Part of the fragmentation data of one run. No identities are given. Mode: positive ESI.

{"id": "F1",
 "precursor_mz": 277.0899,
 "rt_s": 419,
 "peaks": [[111.0079,100.0],[147.0807,77.9],[97.0277,75.9],[213.0914,65.1],[259.0956,62.5],[119.0847,60.8],[175.0755,56.3],[105.0686,43.2],[185.0957,43.1],[91.0536,38.4],[95.0120,34.1],[241.0853,30.2],[195.0755,29.3],[231.1008,27.7],[95.0492,27.3],[83.0133,26.9],[85.0284,25.6],[109.1020,24.3],[157.1035,20.5],[69.0330,18.5],[148.0858,16.4],[167.0878,15.7],[134.0700,13.5],[137.0587,13.3],[121.0651,13.1],[203.1072,12.8],[142.0743,12.7],[165.0866,12.6]]}

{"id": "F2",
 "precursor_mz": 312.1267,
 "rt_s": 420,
 "peaks": [[259.0963,100.0],[241.0848,41.3],[213.0929,35.2],[147.0805,28.8],[175.0734,27.0],[231.1038,23.7],[119.0887,22.6],[165.0888,22.2],[97.0278,22.0],[260.0997,19.6],[277.1030,15.1],[91.0545,14.4],[193.0870,14.0],[185.0992,13.3],[137.0595,13.0],[161.0602,11.6],[181.0448,11.3],[95.0473,10.4],[111.0069,10.1],[197.0974,10.1],[121.1013,9.6],[203.1067,9.1],[242.0910,8.5],[183.0744,8.1],[176.0786,7.3],[211.0759,7.2],[261.1052,6.3],[278.1017,6.3]]}

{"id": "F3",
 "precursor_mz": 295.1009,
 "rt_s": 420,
 "peaks": [[259.0941,100.0],[213.0916,80.5],[97.0285,79.2],[147.0810,73.0],[119.0865,58.5],[111.0065,43.9],[241.0867,40.9],[175.0749,40.8],[185.0957,37.1],[91.0551,35.3],[231.1036,29.4],[109.1012,28.8],[105.0690,27.1],[165.0920,26.6],[193.0879,21.8],[95.0496,21.3],[195.0795,21.2],[133.0638,19.6],[123.0441,16.8],[260.1012,16.4],[93.0702,15.3],[197.0968,14.5],[161.0615,13.7],[137.0589,13.1],[157.1003,12.0],[214.0952,11.7],[85.0290,11.6],[137.0943,11.5]]}

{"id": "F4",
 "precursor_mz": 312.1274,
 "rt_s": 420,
 "peaks": [[259.0965,100.0],[213.0927,33.6],[165.0911,32.2],[147.0813,31.3],[241.0850,26.6],[97.0295,24.0],[119.0862,23.6],[277.1084,20.2],[260.0998,19.8],[193.0856,18.8],[175.0760,17.9],[231.1019,17.9],[91.0539,16.3],[185.0980,15.0],[111.0062,9.1],[95.0501,8.7],[137.0581,8.5],[165.0561,8.5],[181.0501,8.3],[161.0595,8.1],[203.1012,7.3],[231.1528,6.9],[195.0769,6.1],[169.1002,5.8],[95.0832,5.6],[105.0695,5.5],[137.0966,5.2],[176.0808,5.2]]}

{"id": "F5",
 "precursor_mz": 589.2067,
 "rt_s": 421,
 "peaks": [[277.1069,100.0],[295.1165,20.5],[278.1133,14.2],[259.0958,8.6],[296.1255,2.9],[241.0914,2.4]]}

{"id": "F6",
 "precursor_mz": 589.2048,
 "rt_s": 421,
 "peaks": [[277.1078,100.0],[295.1181,20.4],[278.1096,16.2],[259.0970,7.0],[296.1158,3.5],[241.0825,2.7]]}

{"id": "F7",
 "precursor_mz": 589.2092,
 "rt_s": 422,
 "peaks": [[277.1074,100.0],[295.1172,17.2],[278.1099,13.7],[259.0978,6.7],[296.1200,2.6],[279.1092,2.3],[241.0859,2.1]]}

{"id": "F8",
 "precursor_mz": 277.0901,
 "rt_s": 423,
 "peaks": [[111.0070,100.0],[147.0801,65.5],[97.0291,56.2],[185.0962,45.9],[105.0723,44.1],[259.0964,44.1],[175.0768,42.2],[213.0921,40.0],[119.0867,35.4],[91.0548,23.5],[241.0873,17.6],[231.1039,16.4],[167.0845,15.8],[157.1029,13.9],[109.1008,13.9],[133.0657,13.4],[93.0687,12.4],[195.0848,12.4],[165.0572,11.0],[95.0505,10.6],[137.0585,10.6],[83.0164,9.4],[197.0957,9.1],[214.0985,8.8],[260.0981,8.6],[81.0702,8.5],[186.0970,8.4],[121.1005,7.7]]}

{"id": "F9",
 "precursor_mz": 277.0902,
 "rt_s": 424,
 "peaks": [[111.0077,100.0],[147.0791,70.6],[97.0280,56.7],[175.0777,46.2],[259.0973,42.7],[119.0862,40.4],[213.0894,39.9],[105.0703,36.1],[185.0976,33.3],[91.0550,26.9],[195.0816,23.6],[133.0647,22.5],[137.0613,20.8],[134.0693,15.7],[231.1050,15.6],[157.1020,15.1],[131.0872,15.1],[241.0870,14.2],[85.0306,14.0],[95.0480,13.9],[167.0892,13.7],[83.0113,13.6],[109.1005,12.8],[143.0850,12.2],[203.1078,12.1],[148.0818,11.9],[214.0925,11.4],[93.0705,11.3]]}

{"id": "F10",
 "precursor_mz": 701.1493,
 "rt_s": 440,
 "peaks": [[207.0629,100.0],[333.0607,37.2],[208.0686,21.6],[369.1155,14.3],[333.1252,12.4],[334.0684,8.5],[351.0990,7.0],[150.8880,5.0],[370.1289,4.6],[351.2056,4.5],[332.1194,4.3]]}

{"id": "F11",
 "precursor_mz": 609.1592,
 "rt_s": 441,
 "peaks": [[301.0707,100.0],[302.0718,16.1],[85.0281,10.0],[129.0547,7.0],[147.0630,5.6],[463.1253,3.1]]}

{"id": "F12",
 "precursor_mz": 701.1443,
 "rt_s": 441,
 "peaks": [[207.0666,100.0],[333.0611,46.9],[208.0737,14.1],[334.0620,13.6],[369.1293,11.4],[175.0339,7.1],[334.1257,5.4],[370.1318,4.7]]}

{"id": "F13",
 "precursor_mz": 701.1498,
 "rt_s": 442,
 "peaks": [[207.0648,100.0],[333.0600,54.4],[369.1183,12.3],[208.0723,9.6],[370.1162,6.3],[334.0689,6.2],[351.1066,4.2],[334.1411,4.0],[401.0958,3.1]]}

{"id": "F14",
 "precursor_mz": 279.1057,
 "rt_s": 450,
 "peaks": [[95.0128,100.0],[243.0988,20.6],[197.0984,15.5],[105.0733,15.0],[81.0339,14.4],[147.0814,14.1],[215.1064,13.5],[95.0510,13.3],[131.0814,12.3],[133.0671,10.8],[121.0659,10.4],[93.0701,10.3],[169.0987,10.2],[175.0732,10.2],[95.0837,9.5],[107.0895,9.3],[187.1102,9.2],[97.0294,8.9],[135.0799,8.6],[105.0383,8.2],[182.0711,7.6],[145.1052,6.5],[163.0661,6.2],[187.1479,6.2],[149.1027,6.1],[173.0977,6.0],[183.0766,6.0],[159.1188,5.8]]}

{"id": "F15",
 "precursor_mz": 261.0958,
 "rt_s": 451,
 "peaks": [[95.0130,100.0],[105.0696,13.2],[147.0854,11.7],[169.1049,9.0],[121.0628,8.6],[161.0605,7.7],[185.1124,7.7],[111.0424,7.3],[119.0870,7.0],[175.0737,7.0],[96.0333,6.7],[128.0653,6.7],[197.1046,6.5],[97.0305,6.4],[243.0951,6.4],[130.0717,5.6],[133.0638,5.6],[179.0822,5.5]]}

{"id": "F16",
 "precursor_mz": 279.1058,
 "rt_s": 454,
 "peaks": [[95.0126,100.0],[243.1040,15.0],[105.0698,10.2],[133.0642,8.9],[97.0281,7.5],[147.0802,7.4],[96.0152,6.9],[175.0750,6.6],[119.0859,6.1],[215.1050,5.8],[197.0955,4.9],[169.1034,4.7],[225.0915,4.1],[93.0691,3.9],[179.0883,3.8],[149.0589,3.6],[173.0939,3.6],[145.1019,3.2],[131.0838,3.0],[182.0706,3.0],[121.0639,2.9],[151.0723,2.9],[117.0691,2.8],[79.0543,2.8],[111.0430,2.8],[107.0842,2.5],[198.0986,2.3],[187.1108,2.2]]}

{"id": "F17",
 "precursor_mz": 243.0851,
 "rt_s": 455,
 "peaks": [[95.0131,100.0],[105.0698,13.9],[147.0816,10.8],[154.0768,8.1],[225.0930,7.8],[119.0880,7.5],[96.0160,7.1],[95.0540,5.6],[77.0440,5.5],[169.0937,5.2],[179.0858,5.1],[197.1017,4.8],[156.0983,4.6],[161.0599,4.6],[145.0669,4.5],[182.0674,4.2],[79.0895,3.9],[103.0520,3.7],[106.0748,3.6],[133.0635,3.5]]}

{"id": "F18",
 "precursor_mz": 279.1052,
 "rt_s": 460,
 "peaks": [[95.0128,100.0],[243.1021,36.1],[197.0959,34.2],[169.1006,27.5],[97.0298,16.6],[225.0923,15.2],[215.1056,14.9],[105.0700,13.1],[167.0714,10.7],[125.0589,10.6],[147.0799,10.3],[182.0731,8.5],[187.1119,8.4],[133.0654,7.8],[179.0857,7.6],[154.0758,7.0],[175.0754,6.6],[119.0867,6.4],[244.1040,6.3],[198.1014,6.1],[79.0538,6.0],[96.0179,5.8],[159.0815,5.7],[151.0732,5.3],[143.0857,5.2],[69.0361,5.0],[170.1041,5.0],[131.0862,4.3]]}

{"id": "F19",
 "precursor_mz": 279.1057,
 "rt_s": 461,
 "peaks": [[95.0128,100.0],[197.0969,72.8],[169.1010,71.0],[243.1014,57.2],[215.1068,31.9],[97.0291,28.2],[225.0914,27.1],[125.0602,24.7],[167.0714,23.9],[187.1129,17.6],[105.0710,17.4],[143.0848,16.8],[159.0788,15.6],[147.0816,15.1],[182.0728,14.8],[156.0927,14.0],[179.0847,13.7],[129.0700,12.4],[198.0995,12.3],[133.0647,12.3],[121.0643,11.8],[154.0775,11.6],[159.1176,11.1],[141.0716,11.1],[79.0553,11.0],[131.0847,11.0],[149.0607,9.8],[166.0765,9.8]]}

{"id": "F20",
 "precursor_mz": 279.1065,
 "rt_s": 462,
 "peaks": [[197.0969,100.0],[169.1016,78.7],[95.0129,69.0],[243.1016,56.6],[215.1069,37.5],[167.0720,35.0],[125.0599,32.2],[225.0936,29.2],[97.0292,28.6],[187.1114,24.8],[143.0869,22.3],[198.0992,20.2],[105.0711,18.8],[182.0731,18.0],[69.0342,17.8],[154.0779,16.0],[179.0849,15.6],[121.0648,15.3],[156.0943,13.9],[79.0544,13.9],[159.0810,13.0],[141.0692,12.7],[129.0712,12.0],[181.0991,11.5],[244.1073,11.5],[133.0650,11.4],[166.0792,11.4],[170.1050,11.4]]}

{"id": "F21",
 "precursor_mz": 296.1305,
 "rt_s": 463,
 "peaks": [[243.1015,100.0],[197.0965,74.6],[167.0707,55.5],[215.1078,50.6],[169.1003,42.8],[225.0906,39.5],[261.1106,23.2],[125.0602,20.4],[187.1104,17.8],[244.1025,14.4],[198.0994,14.3],[97.0280,14.1],[181.0997,13.9],[199.1133,13.8],[95.0132,13.1],[143.0837,13.1],[171.1140,10.1],[226.0936,9.4],[105.0687,9.1],[121.0670,8.9],[179.0858,7.9],[184.0864,7.5],[69.0310,6.8],[161.0942,6.7],[149.0609,6.2],[107.0502,6.0],[145.0612,5.9],[168.0732,5.8]]}

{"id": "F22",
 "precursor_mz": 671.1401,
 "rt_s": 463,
 "peaks": [[177.0545,100.0],[333.0591,47.3],[207.0620,29.2],[339.1082,17.8],[334.0632,9.5],[178.0661,7.5],[177.1273,6.6],[145.0285,6.5],[331.0253,6.1],[87.0090,5.5]]}

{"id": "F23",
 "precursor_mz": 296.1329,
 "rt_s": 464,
 "peaks": [[243.1023,100.0],[197.0955,75.7],[167.0713,50.0],[169.1028,49.5],[225.0889,39.5],[215.1075,38.5],[125.0589,21.8],[244.1077,19.1],[261.1116,18.4],[95.0139,18.0],[199.1122,16.7],[143.0864,14.2],[187.1122,13.9],[97.0290,13.5],[171.1155,13.2],[156.0907,11.9],[198.0973,10.7],[216.1102,9.1],[149.0595,8.8],[181.1044,8.1],[159.0807,7.2],[226.0972,7.0],[161.0952,7.0],[79.0540,6.2],[170.1021,6.1],[187.0756,6.1],[184.0879,5.7],[121.0640,5.6]]}

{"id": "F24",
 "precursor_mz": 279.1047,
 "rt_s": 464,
 "peaks": [[197.0960,100.0],[169.1009,89.5],[243.1009,47.9],[215.1059,44.0],[225.0906,39.2],[97.0285,36.7],[143.0862,27.5],[125.0593,27.2],[187.1111,24.4],[167.0711,23.8],[182.0739,22.1],[154.0785,20.4],[95.0117,20.3],[198.1016,19.7],[179.0854,19.0],[159.0799,17.2],[105.0693,15.9],[129.0686,15.5],[121.0642,14.3],[159.1140,14.3],[91.0529,12.0],[181.0994,11.7],[170.1078,10.3],[171.1171,10.3],[119.0845,10.2],[184.0863,9.9],[79.0543,9.8],[156.0940,9.8]]}

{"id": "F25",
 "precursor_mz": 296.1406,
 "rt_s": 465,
 "peaks": [[243.1016,100.0],[197.0964,72.3],[167.0711,56.1],[169.1002,43.8],[225.0899,43.1],[215.1069,37.3],[244.1048,21.3],[125.0591,21.1],[187.1115,20.2],[261.1128,19.5],[143.0849,17.2],[198.0994,12.1],[97.0301,12.0],[69.0346,11.9],[181.1020,11.9],[171.1168,10.6],[199.1104,9.9],[159.1143,9.5],[105.0676,8.9],[149.0589,8.8],[216.1087,8.5],[179.0811,7.6],[182.0711,7.5],[184.0907,7.3],[156.0955,6.7],[262.1116,6.7],[163.0713,6.5],[159.0800,6.2]]}

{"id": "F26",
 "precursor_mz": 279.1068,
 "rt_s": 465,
 "peaks": [[169.1015,100.0],[197.0955,98.2],[243.1018,53.4],[97.0280,38.7],[215.1076,38.4],[187.1116,35.2],[225.0903,33.9],[125.0591,28.7],[143.0838,27.9],[167.0730,24.9],[121.0645,19.4],[95.0118,19.3],[198.1000,18.2],[179.0856,17.5],[182.0744,17.2],[105.0694,17.2],[156.0912,15.5],[69.0341,15.1],[129.0717,14.9],[159.0815,14.1],[171.1155,12.9],[181.1019,12.4],[79.0547,12.2],[141.0697,12.2],[149.0600,11.3],[161.0963,11.2],[199.1093,11.0],[166.0778,11.0]]}

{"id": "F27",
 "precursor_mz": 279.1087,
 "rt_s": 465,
 "peaks": [[197.0972,100.0],[169.1015,83.4],[243.1015,44.7],[225.0904,35.6],[215.1068,35.1],[97.0283,33.6],[187.1120,28.3],[125.0604,24.6],[167.0722,24.0],[143.0852,21.7],[95.0128,20.7],[179.0849,18.8],[182.0738,18.1],[154.0769,17.9],[159.0798,17.3],[69.0330,15.1],[159.1149,14.8],[170.1046,14.5],[171.1152,14.4],[166.0787,14.1],[117.0698,13.8],[105.0697,13.5],[121.0643,13.4],[198.1018,13.0],[129.0699,12.8],[79.0542,12.1],[149.0594,11.4],[156.0942,11.2]]}

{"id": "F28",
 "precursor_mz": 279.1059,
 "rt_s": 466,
 "peaks": [[197.0976,100.0],[169.1021,87.8],[243.1013,49.4],[215.1063,45.5],[225.0914,39.2],[97.0289,35.1],[187.1127,34.1],[125.0596,30.9],[154.0768,23.5],[167.0735,23.4],[143.0856,22.5],[182.0730,17.7],[121.0638,17.2],[171.1166,16.7],[105.0697,15.9],[159.1168,14.8],[95.0142,14.8],[181.1022,14.6],[198.0997,14.4],[141.0675,14.3],[156.0936,13.9],[179.0873,13.6],[159.0836,13.1],[166.0778,13.1],[129.0693,11.7],[117.0696,11.6],[79.0541,11.0],[170.1068,10.9]]}

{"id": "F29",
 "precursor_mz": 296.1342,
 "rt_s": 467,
 "peaks": [[243.1023,100.0],[197.0960,65.9],[225.0911,62.3],[167.0726,58.4],[215.1094,52.4],[169.1017,43.4],[261.1139,28.3],[143.0848,18.8],[187.1115,18.4],[125.0577,17.8],[244.1048,17.7],[97.0304,14.0],[181.1024,13.8],[182.0703,13.5],[105.0683,13.2],[199.1101,12.3],[171.1173,11.8],[198.1034,11.2],[184.0840,10.9],[226.0946,10.4],[69.0333,10.0],[179.0841,9.1],[95.0146,8.9],[79.0530,8.7],[117.0686,8.7],[107.0493,7.1],[170.1008,7.0],[216.1077,6.8]]}

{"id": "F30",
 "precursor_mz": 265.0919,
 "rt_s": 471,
 "peaks": [[95.0125,100.0],[163.0742,39.2],[85.0291,29.1],[99.0454,17.3],[81.0342,17.0],[123.0432,16.6],[161.0580,16.0],[111.0439,14.2],[147.0853,14.0],[71.0480,13.1],[95.0486,13.1],[105.0716,11.8],[135.0814,11.8],[229.0889,10.7],[107.0844,10.2],[96.0156,9.6],[67.0531,8.7],[149.0585,8.7],[201.1019,8.2],[151.0764,7.8],[145.0625,7.3],[145.0997,7.3],[109.0689,7.2],[159.0783,7.2],[121.0795,7.0],[113.0603,6.8],[118.0681,6.8],[147.0498,6.4]]}

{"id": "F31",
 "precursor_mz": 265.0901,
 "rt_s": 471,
 "peaks": [[95.0125,100.0],[85.0278,22.0],[163.0729,21.5],[123.0450,16.8],[229.0891,16.5],[137.0576,15.4],[95.0486,14.8],[99.0438,14.1],[111.0420,9.6],[189.0545,9.2],[67.0561,8.9],[159.0805,8.6],[107.0493,8.0],[109.0623,7.8],[107.0936,7.3],[105.0696,7.1],[131.0857,6.7],[161.0616,6.7],[151.0743,6.5],[119.0496,6.1],[145.0630,6.0],[149.0569,6.0],[117.0748,5.7],[147.0819,5.7],[153.0634,5.4],[135.0791,5.3],[91.0546,5.0],[79.0586,4.9]]}

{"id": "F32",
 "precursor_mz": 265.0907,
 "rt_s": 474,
 "peaks": [[95.0129,100.0],[163.0775,34.4],[85.0285,21.0],[161.0580,18.5],[123.0435,17.9],[111.0436,16.9],[137.0580,15.9],[151.0770,13.0],[69.0332,12.1],[117.0665,11.5],[95.0524,11.0],[99.0440,8.8],[229.0832,8.6],[189.0520,8.3],[109.0685,8.3],[93.0701,8.0],[95.0835,7.7],[79.0535,6.4],[205.0810,5.7],[167.0635,5.5],[71.0474,5.1],[107.0469,5.1],[145.0630,5.1],[183.0789,5.1],[187.0778,5.1],[97.0426,4.9],[247.1002,4.9],[67.0561,4.6]]}

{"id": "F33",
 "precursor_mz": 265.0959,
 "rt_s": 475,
 "peaks": [[95.0140,100.0],[85.0275,33.2],[95.0474,28.4],[163.0741,22.7],[123.0451,20.7],[99.0454,14.9],[161.0605,12.1],[111.0444,11.3],[137.0601,11.2],[81.0350,11.0],[189.0549,10.1],[135.0781,9.7],[113.0578,9.5],[145.0596,9.5],[109.0665,9.4],[229.0781,9.4],[159.0825,9.0],[117.0708,8.6],[151.0782,7.2],[95.0878,6.8],[164.0802,6.7],[205.0810,6.7],[119.0779,5.8],[187.0758,5.8],[107.0836,5.4],[121.0328,5.2],[173.0966,5.1],[105.0733,4.9]]}

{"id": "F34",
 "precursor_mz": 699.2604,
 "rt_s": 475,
 "peaks": [[207.0645,100.0],[208.0673,17.7],[369.1236,17.6],[169.1243,12.8],[225.0763,4.2],[175.0361,4.1],[370.1179,3.5],[351.1176,3.1],[331.1764,2.5]]}

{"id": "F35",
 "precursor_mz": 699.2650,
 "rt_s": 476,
 "peaks": [[207.0669,100.0],[369.1207,15.4],[208.0688,14.9],[169.1221,10.2],[370.1161,5.1],[351.1119,2.6],[170.1259,2.6]]}

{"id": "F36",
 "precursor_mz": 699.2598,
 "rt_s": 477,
 "peaks": [[207.0644,100.0],[369.1165,19.0],[208.0665,14.1],[169.1204,13.3],[370.1295,3.1],[371.1116,2.4]]}

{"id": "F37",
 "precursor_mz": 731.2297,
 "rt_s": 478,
 "peaks": [[427.0994,100.0],[713.2272,36.3],[695.2285,35.0],[428.1056,24.0],[409.0943,22.8],[677.2247,22.5],[696.2403,22.3],[659.2054,20.1],[714.2471,17.5],[355.0791,13.3],[641.2113,12.9],[593.1716,12.7],[445.1082,12.0],[647.3097,10.4],[149.1085,10.3],[660.2257,9.9],[678.2416,9.0],[385.1229,8.7],[379.0923,8.4],[715.2794,8.0],[647.2130,7.6],[391.0812,7.5],[605.1871,7.5],[629.2191,7.5],[446.1104,7.4],[623.1939,7.4],[410.0919,7.3],[575.2699,7.3]]}

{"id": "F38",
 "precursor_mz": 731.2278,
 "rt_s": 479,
 "peaks": [[427.1013,100.0],[713.2441,45.7],[428.1050,30.3],[695.2358,28.6],[677.2448,21.9],[659.2136,20.8],[445.1188,18.3],[714.2429,17.6],[696.2264,17.4],[660.2005,13.4],[149.0968,11.6],[409.0983,10.9],[446.1111,9.4],[678.2227,9.4],[630.2227,8.1],[623.2155,8.0],[697.2298,8.0],[355.0891,7.9],[641.2299,6.7],[575.1934,6.5],[665.2237,6.3],[410.0963,6.1],[695.3559,6.1],[715.2555,6.1],[629.1943,5.9],[429.1107,5.4],[379.0860,5.3],[647.2053,5.1]]}

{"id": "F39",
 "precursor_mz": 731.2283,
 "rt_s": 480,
 "peaks": [[427.1036,100.0],[713.2423,39.2],[695.2324,29.2],[409.0873,26.2],[445.1160,24.4],[714.2388,21.6],[428.1072,21.6],[659.2099,20.4],[677.2186,20.1],[678.2215,17.6],[696.2286,16.5],[149.0925,16.4],[641.2220,8.4],[660.2117,8.1],[446.1128,7.7],[379.0798,7.3],[575.2062,6.8],[623.2145,6.5],[715.2322,6.4],[605.1871,6.3],[629.1974,5.8],[446.1850,5.2],[642.2173,5.0],[647.2313,4.6],[697.2488,4.6],[207.0668,4.2],[355.0819,4.2],[647.1918,4.1]]}

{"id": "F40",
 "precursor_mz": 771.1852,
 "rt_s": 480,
 "peaks": [[207.0661,100.0],[427.1004,67.1],[771.1929,34.3],[445.1059,20.0],[428.1108,19.3],[754.2087,17.9],[753.2149,15.8],[717.1893,15.3],[409.0857,14.2],[735.2057,12.7],[547.1409,10.1],[379.0789,9.6],[410.0848,9.1],[208.0669,8.8],[355.0946,8.0],[446.1042,7.6],[429.1187,7.5],[736.2167,7.5],[755.2056,7.1],[445.1701,6.6],[718.1805,6.6],[681.2097,6.2],[512.1365,5.1],[409.1531,4.9],[455.1111,4.7],[209.0903,4.6],[687.1746,4.6],[756.1759,4.6]]}

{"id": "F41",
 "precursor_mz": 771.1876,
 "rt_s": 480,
 "peaks": [[207.0665,100.0],[427.1010,90.7],[428.1073,30.0],[753.1905,25.5],[735.1853,21.4],[445.1160,19.5],[717.1729,14.7],[409.1010,13.5],[754.2139,11.9],[681.1768,11.9],[718.1766,11.1],[736.1832,11.0],[379.0825,10.9],[446.1250,10.3],[410.0908,9.8],[208.0670,9.0],[511.1421,8.7],[705.1656,8.5],[735.3065,8.0],[633.1819,7.8],[547.1425,7.2],[529.1213,6.4],[355.0836,6.4],[688.1544,6.1],[688.2169,5.8],[687.1761,5.4],[480.9925,5.3],[663.2014,5.1]]}

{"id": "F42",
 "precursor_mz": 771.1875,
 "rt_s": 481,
 "peaks": [[207.0650,100.0],[427.1007,86.2],[753.1999,41.8],[409.0882,31.9],[428.1069,27.7],[445.1114,24.6],[735.1992,15.5],[754.1985,14.1],[355.0861,12.7],[717.1746,12.7],[511.1244,11.9],[633.1555,11.4],[208.0720,11.2],[379.0718,9.8],[681.1718,9.3],[687.1659,9.2],[547.1496,8.6],[736.1956,6.0],[385.0911,5.5],[529.1346,5.5],[475.1201,5.2],[755.2109,5.2],[717.2961,5.0],[446.1222,4.8],[718.1454,4.8],[705.2206,4.8],[548.1617,4.7],[682.1788,4.6]]}

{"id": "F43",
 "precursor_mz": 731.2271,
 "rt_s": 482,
 "peaks": [[427.1021,100.0],[713.2486,41.4],[677.2200,31.8],[695.2301,28.9],[428.1059,28.8],[445.1124,28.7],[659.2102,19.2],[149.0971,18.1],[714.2573,17.8],[409.0925,16.3],[678.2144,12.4],[641.2155,12.0],[696.2255,10.2],[379.0783,9.3],[623.2170,8.5],[446.1135,7.3],[355.0885,7.3],[660.2356,7.1],[715.2397,6.5],[575.1791,5.9],[697.2547,5.3],[678.3256,5.2],[207.0642,4.9],[410.1006,4.6],[493.1417,4.2],[624.2147,4.1],[679.2196,4.1],[642.2231,3.9]]}

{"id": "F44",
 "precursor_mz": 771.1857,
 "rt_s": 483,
 "peaks": [[207.0644,100.0],[427.1016,84.6],[445.1129,27.5],[409.0908,24.3],[753.2043,23.6],[735.1832,19.8],[428.1074,13.9],[208.0669,12.8],[681.1553,12.0],[754.1955,11.2],[511.1223,9.9],[717.1689,7.6],[529.1459,7.1],[736.2098,7.0],[379.0878,7.0],[446.1100,6.9],[681.2563,6.4],[175.0345,6.1],[633.1383,6.0],[391.0873,5.4],[355.0771,5.3],[718.1965,5.0],[651.1794,4.9],[547.1444,4.8],[410.0750,4.5],[663.1837,4.5],[705.1863,4.4],[737.1621,4.4]]}

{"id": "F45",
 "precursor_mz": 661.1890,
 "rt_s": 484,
 "peaks": [[333.0609,100.0],[149.0961,51.6],[334.0634,27.3],[311.1525,18.0],[643.1927,14.0],[167.1054,13.7],[293.1354,8.9],[329.1597,8.2],[644.1895,5.3],[399.1296,5.0],[354.2952,4.5],[127.0765,4.4],[473.0972,4.4],[644.2517,4.4],[237.0907,4.2],[335.0633,4.2],[135.0620,4.0],[150.0987,4.0]]}

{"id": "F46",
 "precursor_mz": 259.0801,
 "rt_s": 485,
 "peaks": [[95.0131,100.0],[137.0222,18.7],[119.0886,12.4],[121.0648,11.2],[157.1006,11.1],[93.0712,9.4],[147.0791,9.0],[96.0152,9.0],[241.0816,7.7],[129.0676,7.4],[167.0856,7.2],[142.0784,6.8],[213.0961,6.3],[170.0735,6.2],[198.0670,5.8],[91.0601,5.6],[117.0695,5.4],[135.0955,5.1],[97.0234,5.0],[149.0618,4.8],[109.0284,4.6],[185.0946,4.5]]}

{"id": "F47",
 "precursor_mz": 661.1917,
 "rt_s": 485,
 "peaks": [[333.0651,100.0],[149.0961,52.6],[167.1066,24.2],[334.0617,18.7],[311.1415,16.3],[293.1378,13.2],[329.1572,10.7],[643.1788,9.4],[127.0415,5.9],[93.0672,5.4],[445.8055,4.9],[335.0773,4.5],[644.2097,4.3],[81.0697,4.2]]}

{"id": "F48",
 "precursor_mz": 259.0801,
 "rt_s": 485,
 "peaks": [[95.0129,100.0],[137.0219,15.1],[121.0642,14.5],[93.0689,8.7],[149.0578,7.6],[96.0150,6.3],[185.0945,6.1],[91.0558,5.8],[147.0780,5.3],[145.0663,5.2],[119.0825,4.7],[177.0516,4.5],[135.0787,4.5],[241.0875,4.3],[123.0415,4.1],[129.0701,4.1],[131.0537,4.0],[213.0904,3.7],[141.0710,3.5],[157.1007,3.5],[135.0448,3.3],[189.0857,3.3],[97.0267,3.2],[169.0937,3.1],[103.0510,3.1],[167.0863,3.1],[170.0732,3.0],[77.0453,2.8]]}

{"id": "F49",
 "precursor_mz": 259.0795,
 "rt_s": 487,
 "peaks": [[95.0130,100.0],[137.0238,20.6],[121.0647,12.8],[149.0588,9.7],[93.0700,6.9],[91.0544,5.7],[96.0151,5.1],[213.0925,5.1],[185.0975,4.2],[167.0872,3.8],[119.0846,3.7],[147.0823,3.3],[157.0989,3.2],[113.0234,3.0],[123.0437,3.0],[131.0481,2.8],[195.0818,2.8],[241.0882,2.8],[77.0362,2.3],[81.0327,2.3],[107.0498,2.2],[198.0665,2.2],[135.0816,2.2],[68.9974,2.0]]}

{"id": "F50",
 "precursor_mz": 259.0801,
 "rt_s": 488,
 "peaks": [[95.0130,100.0],[137.0236,19.8],[149.0601,12.7],[121.0654,11.5],[93.0703,9.4],[91.0557,6.4],[96.0170,5.5],[147.0805,5.1],[213.0904,4.9],[113.0230,4.1],[185.0986,4.1],[241.0868,3.8],[119.0860,3.6],[129.0694,3.2],[157.0996,3.1],[81.0332,3.0],[135.0803,2.9],[68.9977,2.8],[167.0837,2.8],[198.0692,2.7],[123.0455,2.4],[131.0479,2.3],[142.0787,2.3],[161.0606,2.2],[195.0787,2.2],[171.0802,2.1],[177.0560,2.0]]}

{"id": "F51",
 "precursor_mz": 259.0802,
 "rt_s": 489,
 "peaks": [[95.0129,100.0],[137.0233,20.5],[121.0645,12.6],[149.0606,9.1],[93.0693,8.3],[147.0805,5.8],[91.0540,4.8],[213.0905,4.6],[96.0160,4.6],[113.0221,4.4],[119.0871,3.8],[185.0947,3.6],[123.0446,3.2],[129.0690,3.1],[135.0795,2.7],[81.0333,2.6],[241.0855,2.6],[177.0539,2.5],[198.0679,2.5],[195.0798,2.4],[107.0501,2.4],[77.0377,2.2],[79.0554,2.2],[157.1009,2.1],[68.9968,2.1],[167.0869,2.1]]}

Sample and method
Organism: Eremophila compacta
Instrument: micrOTOF-Q II
Phylogenetic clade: h10
Setting: eremean
Material: leaf extract
Study: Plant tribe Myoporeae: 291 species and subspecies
